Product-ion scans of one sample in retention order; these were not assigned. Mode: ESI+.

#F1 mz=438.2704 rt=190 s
429.9336		6.5
429.2399		22.7
421.3586		47.4
420.3281		100.0
403.0287		5.9
393.3476		43.3
385.3669		6.5
380.2482		6.1
375.2682		36.4
364.2942		26.8
357.1703		9.3
350.3723		5.1
341.2339		46.7
329.2195		7.6
294.2770		5.0
226.9775		4.5
187.0119		4.1
171.1200		7.9
169.0839		10.4
167.0169		4.0
165.1055		6.5
159.2060		4.6
156.9971		4.8
137.1693		4.9
130.9898		6.6
127.0117		7.2
125.0480		7.5
123.0130		14.8
115.0537		13.2
112.9831		10.7
111.0459		5.2
109.0928		9.9
101.0421		7.8
99.0739		8.0
97.0310		9.9
95.0760		4.7

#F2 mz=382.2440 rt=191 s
365.3294		21.6
364.2579		100.0
337.2487		18.3
322.2513		4.6
319.1781		16.3
308.2254		26.5
294.2263		7.8
285.2308		10.7
131.1006		9.4
123.0013		6.5
113.0867		4.0
111.1133		4.3
101.0341		11.4
99.0198		5.9
97.0440		10.0

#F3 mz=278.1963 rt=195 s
261.2173		4.9
260.2012		14.2
215.1374		100.0
181.1415		11.5
137.0637		6.8
101.0246		4.5

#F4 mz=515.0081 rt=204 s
507.0393		6.0
505.9102		32.2
498.7702		14.4
497.8228		100.0
496.3593		24.9
483.1050		7.4
471.3505		23.2
470.2751		11.9
469.5158		28.1
461.4457		16.1
451.4007		29.2
441.4462		16.8
430.3564		30.4
429.4273		16.9
425.2911		29.0
420.3645		15.1
404.2080		22.1
384.3723		9.2
367.3470		41.1
325.0523		17.8
323.3151		26.5
313.2283		8.6
309.1810		11.9
295.3163		23.1
283.2237		7.5
261.2948		6.8
255.1275		23.6
253.3014		5.6
249.2301		30.1
239.1868		24.7
194.8456		22.4
193.0802		28.6
177.0059		54.2
161.1985		8.1
137.1246		20.3
112.9712		17.9

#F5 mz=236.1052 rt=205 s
236.1049		100.0
219.1023		22.4
178.0629		21.4
177.0552		1.6
150.0317		1.3
138.1278		1.3
97.0884		10.6

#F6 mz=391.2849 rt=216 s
373.4507		6.5
279.1610		66.7
261.2475		10.3
167.0644		25.5
148.9556		100.0
113.0235		37.7

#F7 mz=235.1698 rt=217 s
219.2419		100.0
203.0674		25.0
178.9728		8.3
178.0336		18.4
176.1227		26.6
175.1792		35.4
135.0620		14.1
123.1014		7.8
95.1000		20.1

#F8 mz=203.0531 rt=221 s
185.0681		33.9
184.0942		21.1
150.1942		17.6
146.0807		49.8
142.9800		11.9
116.0474		15.2
112.8705		5.9
103.0624		8.8
102.0797		100.0
98.0665		5.6
62.0646		28.5

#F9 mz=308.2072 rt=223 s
291.3286		15.6
290.2706		100.0
285.8711		22.9
279.3279		10.4
272.2637		11.7
263.1981		47.5
252.2335		20.3
251.3117		16.5
245.1323		50.3
227.1785		36.5
226.2018		15.5
224.1295		16.4
223.1980		10.9
219.0963		7.8
217.0923		12.1
179.0779		10.6
174.0538		7.3
169.2092		29.5
152.1116		6.0
138.1617		4.8
125.0353		7.1
123.0374		12.1
102.1122		8.7

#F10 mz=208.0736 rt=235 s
190.2332		15.2
180.1879		100.0
163.1569		6.4
126.0389		44.1
98.1175		10.1

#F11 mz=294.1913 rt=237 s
277.2117		10.6
276.1484		100.0
249.1988		29.2
248.1386		7.5
236.1794		6.7
231.1053		65.4
220.1382		26.6
212.9265		5.2
189.1077		4.3
181.0884		21.9
131.0206		18.4
123.0066		34.0
121.1132		11.0
113.1331		4.3
101.0455		24.5
99.0045		14.8

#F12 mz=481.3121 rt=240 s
473.9393		6.4
473.0037		100.0
464.5490		18.7
463.2095		42.9
449.1864		7.5
438.3172		9.8
423.3738		9.0
407.3384		6.0
405.3147		36.2
404.7038		5.6
393.2704		4.3
388.9624		6.7
387.3660		53.6
369.2784		34.5
361.3651		10.4
353.3282		11.0
349.1569		7.0
335.1082		4.7
328.2584		7.8
295.1918		7.3
293.6771		4.4
288.1638		4.4
265.1883		8.0
249.1347		7.5
239.1208		9.9
237.1049		4.2
233.2348		6.7
231.2507		4.8
215.1449		13.5
212.9973		6.5
181.0766		13.5
171.1227		14.6
156.9858		23.6
141.0009		4.3
137.1203		4.9
123.0104		5.0

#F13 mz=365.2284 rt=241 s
339.7696		48.8
308.0055		45.7
307.1499		100.0
307.1218		42.1
252.0365		45.7
189.8628		48.2
140.1449		55.6
98.8697		47.3

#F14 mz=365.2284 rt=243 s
350.3756		16.9
347.2396		100.0
333.3068		25.8
329.3587		9.8
323.2760		17.7
322.2369		10.2
321.2713		15.7
319.3453		28.4
308.2862		10.9
307.2091		53.1
305.3179		9.3
303.2617		10.0
302.2906		69.9
290.2731		9.0
289.3566		12.5
284.2952		19.4
277.1602		30.0
265.1611		21.5
252.2901		10.7
251.2362		12.1
245.2393		10.2
233.2144		15.1
231.1208		10.8
224.2569		8.9
212.1512		11.2
196.1046		9.4
179.0365		11.9
171.2240		12.5
170.1978		21.3
169.1415		13.8
167.1824		13.2
165.0069		23.0
141.1057		12.0
135.0257		9.5
119.1542		12.4
114.0989		17.3

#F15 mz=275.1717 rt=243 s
275.1712		100.0
269.0413		3.6
264.2102		3.3
240.1323		7.0
233.1562		3.9
213.1851		3.5
177.7903		3.5
140.1437		6.4
121.8656		3.8

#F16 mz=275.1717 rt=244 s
258.1567		52.8
257.1225		29.5
246.9577		4.0
240.2023		14.1
239.1983		7.0
233.2000		6.8
215.1755		5.5
193.1923		4.9
59.0479		100.0

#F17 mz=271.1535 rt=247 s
254.2114		16.9
253.1449		45.6
239.1772		5.3
225.0810		81.0
213.2454		8.4
211.1843		8.0
197.0739		100.0
195.2268		6.3
183.0456		6.7
181.1868		9.9
171.0484		27.1
169.9828		4.9
169.0241		10.2
167.0877		5.0
156.1161		20.8
153.0514		5.9
141.0422		4.4
140.0860		4.9
139.0984		20.2
138.0507		5.1
136.9582		25.0
125.0517		6.9
123.0119		11.7
113.0302		34.6
101.0548		5.8
74.0871		10.0

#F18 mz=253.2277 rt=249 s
235.1182		100.0
217.2168		11.0
211.1200		8.4
207.1877		7.6
195.1459		18.7
193.1722		10.7
189.2232		4.3
179.1354		7.6
177.1378		6.1
175.1579		4.1
153.0696		4.3
123.0118		7.2

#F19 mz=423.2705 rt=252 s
406.3641		29.9
405.3761		83.7
393.3207		7.9
391.3562		9.3
365.3269		35.5
364.2512		7.8
363.3008		16.2
360.4412		12.7
347.2949		100.0
342.3404		43.8
335.3378		7.6
329.3654		13.0
326.3457		12.8
305.2494		6.9
293.2233		10.6
287.2492		6.4
283.2548		6.8
267.1848		8.0
257.1996		7.2
240.2386		11.4
237.1713		12.6
236.1448		6.5
223.1970		6.4
216.1389		7.2
215.2725		6.9
213.2198		13.8
209.0549		5.9
189.0310		10.5
182.9725		8.1
181.1324		9.1
171.0025		9.5
169.0150		9.1
157.1299		16.9
141.1022		10.1
133.0661		10.7
125.1136		6.5

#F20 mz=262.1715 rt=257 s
245.1053		75.2
234.2549		10.2
227.1833		48.9
217.0986		100.0
216.2475		9.3
205.9557		4.9
201.2373		4.6
188.1303		10.1
185.1237		12.4
178.9873		5.3
177.1985		6.8
171.0208		5.3
164.1363		6.5
137.0648		10.3
129.0985		5.6
126.8927		5.9
111.0536		12.1
109.1439		15.9
97.0764		23.7
95.1200		11.4

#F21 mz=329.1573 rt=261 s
311.2566		6.8
269.1963		9.9
255.1102		100.0
253.1203		6.2
239.2204		4.3
197.0933		35.3
195.0611		18.2
183.0665		18.6
181.0691		17.5
136.9811		24.4
122.9969		14.3

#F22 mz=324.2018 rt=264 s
315.8794		8.6
307.2493		29.8
306.2488		100.0
296.2178		13.1
292.2544		9.5
289.3567		21.1
288.7256		28.3
286.9346		7.3
282.2606		13.4
279.2292		71.6
277.3434		9.0
271.2058		8.7
266.2622		15.8
265.2379		7.6
264.2287		33.0
251.2598		21.4
250.2568		7.2
249.3019		23.4
247.1968		13.3
239.0562		8.0
237.2489		12.7
234.2042		7.5
231.2284		10.2
226.2329		11.4
211.2336		7.6
207.2053		8.2
193.1911		8.2
173.1849		7.5
172.1328		10.8
157.0927		7.0
152.0690		10.3
151.1346		18.9
124.0828		7.1
101.0923		8.7
99.1357		9.7
97.0715		11.9

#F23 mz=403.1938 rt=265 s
403.1976		100.0
371.1748		4.7
329.1579		55.2
313.1621		4.6
311.1840		8.1
311.1453		3.7
297.1315		3.3
271.1525		7.0
271.1150		23.4
269.1353		7.9
255.1579		9.8
255.1204		76.7
253.1411		7.8
239.1258		3.1
237.1097		10.5
211.1309		6.9
211.0941		25.4
209.1149		3.4
197.1147		18.4
197.0786		77.8
195.0994		42.6
183.0629		23.4
181.0837		43.3
179.1043		8.1
179.0681		7.9
165.0533		3.3
152.0805		3.7
151.0730		7.6
139.0729		10.6
138.0649		6.8
137.0574		54.4
125.0208		3.4
123.0416		61.4

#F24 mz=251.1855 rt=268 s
233.1309		62.8
215.2685		4.7
209.1085		6.3
193.0833		23.4
191.1557		4.1
175.0547		75.2
134.9884		11.3
123.1034		8.9
116.9861		100.0
101.0069		6.9
59.0277		36.0

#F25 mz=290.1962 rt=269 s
273.2488		100.0
272.2319		48.7
267.0036		8.4
263.9100		4.3
255.1951		17.4
245.2358		28.3
244.3090		12.3
240.1983		4.9
237.1045		5.2
230.1372		4.5
227.1338		81.2
217.2626		4.8
216.1967		21.3
209.2142		11.4
185.2095		21.4
179.1852		8.1
174.1338		4.9
171.1141		52.1
169.1850		20.0
167.1095		4.1
158.0779		5.2
155.0892		7.8
151.0453		7.5
139.1150		6.1
127.0109		29.2
125.1197		4.3
123.1538		5.4

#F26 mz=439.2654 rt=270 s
422.4543		29.5
421.3090		100.0
407.4179		13.1
404.1877		11.6
394.4089		10.6
383.1522		13.9
381.4153		25.4
379.3874		33.7
376.2346		16.7
368.2498		6.2
365.3691		14.8
363.3767		19.9
349.1455		14.6
345.2233		11.3
327.3555		9.9
326.7065		12.2
325.3286		16.9
319.3529		6.7
311.1534		10.4
309.3668		10.2
301.3257		16.6
251.1484		9.4
249.1287		9.7
243.1278		6.2
237.2499		10.7
233.1017		6.1
220.9799		21.5
219.0601		6.9
216.2240		9.9
204.2382		12.3
195.1072		10.1
193.1485		7.7
153.0515		15.4
141.1342		6.9
124.0692		8.9
97.1111		6.4

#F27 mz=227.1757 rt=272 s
210.1592		9.1
209.1134		100.0
191.1864		13.1
185.1335		13.8
181.2148		13.5
169.0520		38.5
168.0845		6.6
167.0705		20.6
149.1397		5.2
137.1358		5.5
127.0122		6.5
113.0520		5.6

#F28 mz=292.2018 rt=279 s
275.2064		42.9
274.2626		100.0
257.1798		16.6
256.3015		9.2
247.2348		41.2
239.2025		5.0
234.2872		19.7
229.2232		48.3
226.8700		11.0
218.1783		7.4
216.2466		7.6
215.2705		5.1
209.2140		51.4
207.1501		11.9
194.1650		5.0
187.1338		5.5
185.2382		6.4
178.1909		4.1
173.1401		7.0
171.1725		14.8
169.1334		8.9
164.0151		6.6
159.1674		4.5
155.0954		5.5
131.1009		8.3
129.1637		8.1
128.0364		4.0
111.1149		10.2
101.0098		6.2
99.1262		6.3

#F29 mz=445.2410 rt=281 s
437.0564		4.1
429.1718		45.1
427.4775		8.3
385.3900		22.6
371.3030		100.0
353.2105		4.8
329.2295		5.4
313.2357		25.2
311.2575		41.2
307.2224		6.9
297.3201		10.3
255.2568		11.0
253.1536		52.4
239.2198		16.6
237.1915		5.6
197.2021		5.0
195.0659		70.0
181.0999		22.5
139.0212		5.5
137.0001		15.4
123.0483		4.0

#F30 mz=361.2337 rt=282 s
345.3018		11.3
344.2289		21.4
343.2058		82.4
329.2841		25.9
327.1558		9.4
326.1197		16.3
316.1834		31.0
301.1046		12.7
297.9850		43.0
287.1714		100.0
277.0996		8.6
273.2351		10.4
269.1762		43.6
267.2154		13.5
255.1322		61.5
251.0848		10.7
244.2504		8.6
241.1326		9.0
229.1036		39.3
226.0634		10.1
221.2446		8.7
213.1352		72.5
211.1514		18.1
209.1210		22.7
199.0947		13.2
197.0631		66.5
195.1060		17.4
182.9995		10.8
181.2313		22.4
172.0840		10.8
157.0845		8.8
154.9545		23.9
138.9960		14.2
137.0719		27.4
124.0345		12.6
123.0320		30.2

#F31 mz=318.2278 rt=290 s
301.1838		42.2
299.7082		4.7
283.1671		15.6
273.1755		26.1
255.1739		100.0
244.2198		6.7
243.1597		4.4
241.2292		5.0
237.2791		6.3
215.2195		7.0
195.1360		5.8
179.1307		20.7
177.1407		5.7
171.0700		7.6
159.1422		8.1
157.1026		10.8
155.1771		8.2
139.1015		5.7
137.0754		26.2
127.0121		6.2
123.0278		23.3
112.9798		19.5
111.0682		6.3
109.0540		7.1
100.9916		5.4
99.0089		9.0
97.0193		14.8
95.0607		10.5

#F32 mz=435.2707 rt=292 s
423.6740		6.3
418.3427		6.8
417.2166		42.1
401.2674		5.9
400.2972		8.3
399.1711		6.7
393.1904		4.6
390.3079		30.5
389.2619		100.0
377.4216		15.7
376.3943		5.6
375.3394		8.2
372.3016		40.6
361.2822		13.9
354.2928		8.1
351.2081		52.8
347.1204		7.4
343.1113		7.9
334.2450		7.3
325.1197		5.0
322.8845		9.5
305.2013		9.2
294.2411		5.2
292.1461		6.9
273.0820		4.8
269.1699		11.5
255.2299		5.9
243.1149		9.3
229.0276		4.6
227.1602		10.3
211.0057		13.7
200.1760		5.4
199.1203		5.1
197.1589		4.7
195.1568		5.0
155.1046		7.9

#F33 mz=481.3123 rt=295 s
464.4294		4.6
463.3634		21.8
436.4111		6.2
423.3026		40.6
407.3660		5.1
405.2932		100.0
394.3869		4.4
393.4413		4.9
387.2389		58.9
371.1999		6.3
369.3145		32.8
366.4118		4.6
353.2901		6.7
295.1555		6.3
291.2689		4.3
273.2023		7.5
215.1875		15.5
181.0902		9.0
156.9950		23.3
138.9866		5.5
123.0424		10.4

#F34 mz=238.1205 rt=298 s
238.1204		46.8
180.0786		16.5
156.1383		100.0
98.0962		12.2

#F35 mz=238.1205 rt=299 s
220.0957		18.9
180.0469		22.1
156.1050		100.0

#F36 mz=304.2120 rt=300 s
287.1703		100.0
286.2895		23.4
269.2137		17.2
259.2538		56.2
241.2050		11.9
231.2263		7.1
230.1984		14.3
227.1395		5.8
223.2484		5.7
211.1458		5.2
205.1841		5.3
195.0300		4.9
185.1546		8.2
181.1525		9.5
169.1413		12.4
167.0397		9.6
143.1308		5.2
141.1454		9.1
139.0224		5.7
127.0571		6.7
123.0432		5.2

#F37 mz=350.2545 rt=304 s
309.1606		16.8
292.2025		100.0
289.1331		14.5
266.1474		19.4
246.0356		15.0
245.8749		13.4
200.1542		16.0

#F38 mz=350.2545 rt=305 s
335.2716		11.9
332.3217		100.0
322.3397		6.6
319.3619		5.4
315.1592		6.2
299.1024		8.6
293.1468		12.0
292.2567		78.5
290.1991		10.6
287.2632		69.6
286.2472		6.6
275.3428		7.1
264.2163		6.9
261.1756		5.4
246.1714		5.3
238.1115		5.2
237.2480		8.5
234.1677		10.0
215.1788		6.2
211.1741		9.3
181.1489		6.1
180.0877		6.3
177.9304		5.1
167.1674		6.0
143.1799		4.1
141.0250		6.3
137.1139		8.0
131.0615		13.2
122.0247		5.4
113.0801		15.6
102.0285		5.9
99.0643		5.6
97.0786		6.4

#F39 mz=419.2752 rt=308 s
402.3502		10.6
401.4795		28.7
387.3716		9.4
385.2314		4.4
384.3231		8.3
383.2897		7.1
374.3149		100.0
363.2428		48.2
361.3114		16.4
359.2653		9.8
356.3692		7.8
345.3810		8.6
334.1692		4.2
329.3376		5.4
313.1588		5.3
311.2311		6.4
293.0457		4.8
292.3257		15.1
287.2064		8.6
275.2095		4.5
271.1870		10.9
269.1835		7.4
267.2538		8.9
255.1938		10.0
253.1345		4.9
237.1704		7.2
223.2032		7.0
213.1169		8.0
197.0670		11.7
183.0882		4.8
151.1101		4.4
123.0151		5.7

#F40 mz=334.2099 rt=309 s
317.2838		29.9
316.2889		100.0
299.1274		7.7
293.2339		5.3
292.1520		8.8
289.1433		17.1
277.0821		5.3
271.2144		25.7
260.2187		10.5
253.2818		6.6
251.2063		11.9
250.2422		17.5
215.2662		4.4
211.1869		6.6
209.2027		4.2
205.1190		5.9
187.7761		5.1
186.9689		8.1
183.0435		15.9
179.1431		9.3
171.1653		12.4
169.1282		4.1
165.0675		14.3
159.1759		4.4
141.1265		4.5
139.0936		4.8
123.1351		6.1
113.0101		28.1
101.0442		4.3
97.0582		7.6

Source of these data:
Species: Homo sapiens
Mass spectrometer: LTQ Orbitrap Velos
Sample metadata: time: 0 h; treatment: icMERS-CoV infection; method: lipidomics LC-MS/MS, positive mode, HSS T3, LTQ Orbitrap Velos; material: primary lung fibroblasts
Data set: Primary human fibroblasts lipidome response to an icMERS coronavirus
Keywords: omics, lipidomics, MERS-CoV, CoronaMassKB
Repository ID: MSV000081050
